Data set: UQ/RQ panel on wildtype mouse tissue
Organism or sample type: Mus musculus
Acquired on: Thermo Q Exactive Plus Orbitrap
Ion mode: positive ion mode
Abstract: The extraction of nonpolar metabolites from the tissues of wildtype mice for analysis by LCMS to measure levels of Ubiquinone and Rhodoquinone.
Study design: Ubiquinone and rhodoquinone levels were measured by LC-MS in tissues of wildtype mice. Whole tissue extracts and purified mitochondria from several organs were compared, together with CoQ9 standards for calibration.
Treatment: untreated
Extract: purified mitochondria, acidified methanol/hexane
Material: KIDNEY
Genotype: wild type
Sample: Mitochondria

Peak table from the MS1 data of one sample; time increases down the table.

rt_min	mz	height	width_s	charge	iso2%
4.34	959.719	4.4e4	6	-	-
4.34	670.529	4.1e4	7	-	-
4.34	723.030	3.9e4	11	-	-
4.35	798.165	1.8e5	2	-	-
4.35	806.611	1.7e5	8	2	-
4.35	799.162	1.6e5	2	-	-
4.35	721.478	1.4e5	4	-	-
4.35	732.552	1.3e5	6	-	-
4.35	955.734	1.1e5	12	-	-
4.35	644.510	1.1e5	15	-	-
4.35	804.268	1.0e5	2	1	69
4.35	828.678	7.1e4	4	-	-
4.35	896.732	6.4e4	9	-	-
4.35	846.613	5.7e4	6	-	-
4.35	767.518	5.6e4	5	-	-
4.35	756.595	5.4e4	6	-	-
4.35	912.729	5.3e4	10	-	-
4.35	987.737	4.0e4	4	-	-
4.36	835.631	1.3e5	6	2	-
4.36	702.551	8.6e4	12	-	-
4.36	864.654	8.6e4	7	2	-
4.36	744.596	6.5e4	7	-	-
4.36	843.651	6.0e4	8	-	-
4.36	728.591	5.4e4	17	-	-
4.36	997.714	4.4e4	14	1	-
4.36	905.630	4.3e4	8	-	-
4.37	777.589	1.6e5	10	1	-
4.37	804.634	7.9e4	7	-	-
4.37	799.624	7.8e4	4	-	-
4.37	832.675	7.1e4	4	1	-
4.37	612.170	6.3e4	3	1	-
4.37	742.574	6.1e4	17	-	-
4.37	654.470	5.6e4	6	-	-
4.37	797.637	5.2e4	8	-	-
4.38	656.229	1.7e5	2	1	42
4.38	854.678	1.1e5	3	1	-
4.38	802.671	8.5e4	4	-	-
4.38	687.573	6.1e4	2	-	-
4.38	887.667	6.1e4	7	-	-
4.38	909.598	5.6e4	4	-	-
4.38	894.174	4.1e4	6	-	-
4.38	750.634	3.9e4	4	-	-
4.39	737.501	1.1e5	6	-	-
4.39	717.558	1.0e5	7	1	-
4.39	715.559	9.6e4	9	-	-
4.39	780.549	8.7e4	3	-	-
4.39	893.694	7.3e4	5	1	-
4.39	734.549	6.0e4	6	-	-
4.39	674.538	5.5e4	7	-	-
4.39	747.550	5.4e4	4	-	-
4.39	605.431	5.2e4	12	-	-
4.39	653.480	5.1e4	3	-	-
4.39	925.724	5.0e4	5	-	-
4.39	604.519	4.6e4	6	-	-
4.39	953.745	3.9e4	2	-	-
4.41	635.457	1.5e5	4	1	-
4.41	757.601	1.1e5	11	-	-
4.41	765.516	9.5e4	9	-	-
4.41	808.666	8.7e4	6	-	-
4.41	922.689	8.2e4	2	-	-
4.41	817.611	8.2e4	6	-	-
4.41	887.683	6.0e4	4	-	-
4.41	625.501	4.1e4	3	-	-
4.42	815.615	1.4e5	8	-	-
4.42	661.472	1.2e5	6	-	-
4.42	618.454	9.5e4	4	-	-
4.42	801.608	9.2e4	7	-	-
4.42	849.667	6.2e4	4	-	-
4.42	871.699	6.1e4	9	1	-
4.42	631.310	5.6e4	7	1	-
4.42	873.678	5.1e4	4	-	-
4.43	641.435	1.3e5	4	-	-
4.43	957.734	1.1e5	4	-	-
4.43	640.438	1.1e5	4	-	-
4.43	782.651	9.6e4	7	-	-
4.43	642.426	7.3e4	3	-	-
4.43	783.642	6.3e4	3	-	-
4.43	898.761	6.2e4	6	-	-
4.43	632.508	6.1e4	4	-	-
4.43	803.591	5.0e4	7	-	-
4.43	937.747	4.9e4	11	-	-
4.43	962.724	4.3e4	7	-	-
4.44	708.515	1.4e5	4	1	-
4.44	895.744	7.7e4	26	-	-
4.44	632.413	4.7e4	5	-	-
4.45	726.478	1.6e5	3	-	-
4.45	699.413	1.5e5	3	1	-
4.45	623.387	9.1e4	2	1	-
4.45	715.405	4.5e4	2	-	-
4.45	833.573	4.3e4	6	-	-
4.46	914.737	4.4e4	4	-	-
4.48	666.424	1.3e5	2	-	-
4.48	697.540	5.2e4	6	-	-
4.48	676.508	5.0e4	5	-	-
4.49	807.553	1.5e5	4	-	-
4.49	771.622	1.2e5	3	-	-
4.49	870.670	1.2e5	3	-	-
4.49	619.453	9.8e4	7	-	-
4.49	874.636	8.5e4	11	-	-
4.50	879.575	1.4e5	6	-	-
